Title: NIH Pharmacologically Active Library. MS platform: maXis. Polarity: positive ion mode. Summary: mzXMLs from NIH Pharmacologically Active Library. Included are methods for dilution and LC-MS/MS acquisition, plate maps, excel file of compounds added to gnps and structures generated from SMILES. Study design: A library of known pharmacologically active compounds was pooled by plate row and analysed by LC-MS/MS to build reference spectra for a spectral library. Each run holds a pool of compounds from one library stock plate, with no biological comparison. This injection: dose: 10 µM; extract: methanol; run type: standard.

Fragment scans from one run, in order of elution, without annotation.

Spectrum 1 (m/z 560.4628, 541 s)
peak_list <- data.frame(MZ = c(108.0732, 135.1143, 143.0186, 175.1506, 188.0962, 201.1079, 201.7632, 226.9380, 252.1745, 275.2729, 276.1553, 281.2557, 317.1193, 362.2663, 382.6807, 439.8992, 446.2884, 462.3664, 537.3800, 545.3220, 557.4217, 558.4473),
  int = c(79, 89, 83, 63, 87, 69, 65, 71, 85, 67, 65, 81, 63, 63, 85, 83, 85, 90, 83, 65, 75, 100))

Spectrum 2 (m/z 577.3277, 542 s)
peak_list <- data.frame(MZ = c(87.8703, 168.9359, 170.9383, 186.9448, 188.9490, 197.9463, 222.9469, 224.9396, 224.9595, 240.9600, 242.9582, 262.8239, 295.3216, 403.9412, 409.1470, 410.1415, 410.1667, 411.1449, 413.1375, 574.3872, 575.3902, 577.3335),
  int = c(10, 23, 29, 18, 15, 10, 27, 16, 10, 100, 54, 12, 9, 11, 30, 10, 11, 23, 11, 12, 13, 24))

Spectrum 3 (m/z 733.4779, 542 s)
peak_list <- data.frame(MZ = c(176.1488, 207.0993, 233.0781, 252.0939, 261.0760, 279.0849, 280.0918, 297.0996, 449.2121, 472.3128, 561.3378, 619.3135, 673.4410, 675.3600, 698.5120, 716.1815, 721.2345, 730.4813, 730.5352, 731.5234, 731.9646, 733.4849),
  int = c(15, 19, 23, 13, 19, 25, 14, 15, 19, 14, 28, 25, 17, 14, 14, 13, 16, 21, 19, 18, 13, 100))

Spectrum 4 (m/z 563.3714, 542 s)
peak_list <- data.frame(MZ = c(158.9612, 161.0318, 226.9545, 275.8628, 296.2047, 331.1820, 343.0253, 343.1432, 435.9909, 449.1929, 480.2400, 505.3162, 519.3311, 523.2892, 525.3401, 539.3738, 541.4142, 553.8549, 561.2993, 561.3377, 561.3931, 563.3694),
  int = c(17, 15, 14, 16, 15, 15, 16, 18, 17, 15, 16, 14, 15, 16, 18, 14, 16, 19, 14, 14, 78, 100))

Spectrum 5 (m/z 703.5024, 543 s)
peak_list <- data.frame(MZ = c(158.9672, 189.0841, 190.1283, 210.1273, 216.9798, 226.9535, 240.9693, 265.1782, 363.9318, 438.3004, 481.4664, 533.3446, 537.3979, 569.3063, 592.3878, 644.3448, 646.3679, 700.9736, 701.0129, 701.4504, 701.5265, 703.5082),
  int = c(54, 33, 35, 41, 35, 60, 35, 34, 33, 41, 38, 35, 50, 34, 34, 33, 47, 36, 38, 100, 61, 94))

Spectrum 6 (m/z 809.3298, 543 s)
peak_list <- data.frame(MZ = c(135.0781, 148.1151, 158.9619, 160.9737, 164.1381, 226.2594, 226.9504, 247.1506, 248.2188, 265.9696, 271.1983, 293.1263, 295.2019, 433.2813, 518.0029, 537.3920, 538.4014, 575.3869, 679.4852, 779.5125, 807.2170, 807.5395),
  int = c(31, 33, 93, 35, 44, 34, 68, 29, 36, 33, 30, 33, 34, 32, 33, 100, 55, 31, 28, 34, 34, 36))

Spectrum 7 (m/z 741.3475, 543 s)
peak_list <- data.frame(MZ = c(90.1121, 158.9650, 159.9677, 160.8601, 167.0554, 222.9443, 226.9508, 227.0294, 227.1194, 247.0724, 256.2571, 409.1542, 431.3859, 435.9535, 493.3347, 521.1924, 538.4083, 671.4156, 716.5171, 727.8940, 737.5012, 739.5066),
  int = c(27, 100, 25, 25, 25, 27, 49, 26, 26, 35, 26, 26, 25, 34, 29, 28, 34, 25, 25, 31, 44, 45))

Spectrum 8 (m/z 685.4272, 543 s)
peak_list <- data.frame(MZ = c(144.0785, 161.1330, 168.0681, 325.2723, 329.2509, 440.2198, 497.2420, 537.3964, 575.0199, 593.6437, 612.3870, 629.7372, 633.6140, 640.4661, 641.8571, 642.7550, 652.1749, 659.1009, 666.7005, 682.4709, 683.4418, 685.4357),
  int = c(7, 6, 6, 6, 6, 7, 6, 14, 9, 7, 7, 6, 8, 7, 6, 9, 8, 9, 8, 7, 7, 100))

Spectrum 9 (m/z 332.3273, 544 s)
peak_list <- data.frame(MZ = c(120.0939, 171.0980, 172.0940, 182.9468, 183.1919, 184.9390, 185.1204, 202.1494, 218.1837, 219.9866, 230.2016, 240.0620, 240.2723, 241.2662, 242.2813, 255.1911, 273.1665, 286.3173, 301.1824, 330.1327, 330.2123, 332.3278),
  int = c(35, 29, 37, 37, 37, 24, 36, 27, 12, 24, 31, 24, 100, 15, 14, 30, 37, 31, 26, 34, 18, 29))

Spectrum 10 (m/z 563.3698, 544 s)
peak_list <- data.frame(MZ = c(158.9626, 169.0863, 185.8930, 226.9482, 307.1111, 311.1213, 360.3433, 369.2041, 401.2579, 492.3322, 496.2882, 505.3256, 520.3027, 527.3909, 560.3054, 560.3854, 561.0783, 561.2621, 561.3093, 561.3568, 561.8572, 563.3780),
  int = c(14, 12, 14, 36, 13, 15, 19, 11, 14, 11, 14, 14, 11, 15, 15, 17, 13, 13, 14, 16, 16, 100))

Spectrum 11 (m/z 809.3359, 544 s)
peak_list <- data.frame(MZ = c(147.0899, 150.1299, 158.9654, 174.1235, 205.1573, 216.0486, 226.9499, 264.1779, 265.9531, 280.1673, 300.1264, 380.7548, 384.7148, 437.2556, 475.3374, 505.3277, 507.3007, 537.3813, 538.4117, 596.7028, 643.7697, 738.4847),
  int = c(32, 26, 48, 25, 26, 26, 100, 40, 26, 32, 29, 28, 25, 26, 29, 26, 27, 32, 33, 26, 29, 33))

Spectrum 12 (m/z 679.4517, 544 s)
peak_list <- data.frame(MZ = c(145.0908, 168.1094, 177.1013, 315.0657, 326.7709, 327.0780, 328.0818, 383.1380, 384.1342, 439.2013, 457.8784, 495.2647, 537.3905, 551.3235, 553.3215, 554.8395, 605.3932, 607.4037, 607.5401, 666.4282, 677.4615, 679.4609),
  int = c(14, 13, 16, 17, 13, 31, 14, 29, 13, 49, 13, 42, 34, 56, 21, 14, 13, 29, 13, 15, 31, 100))
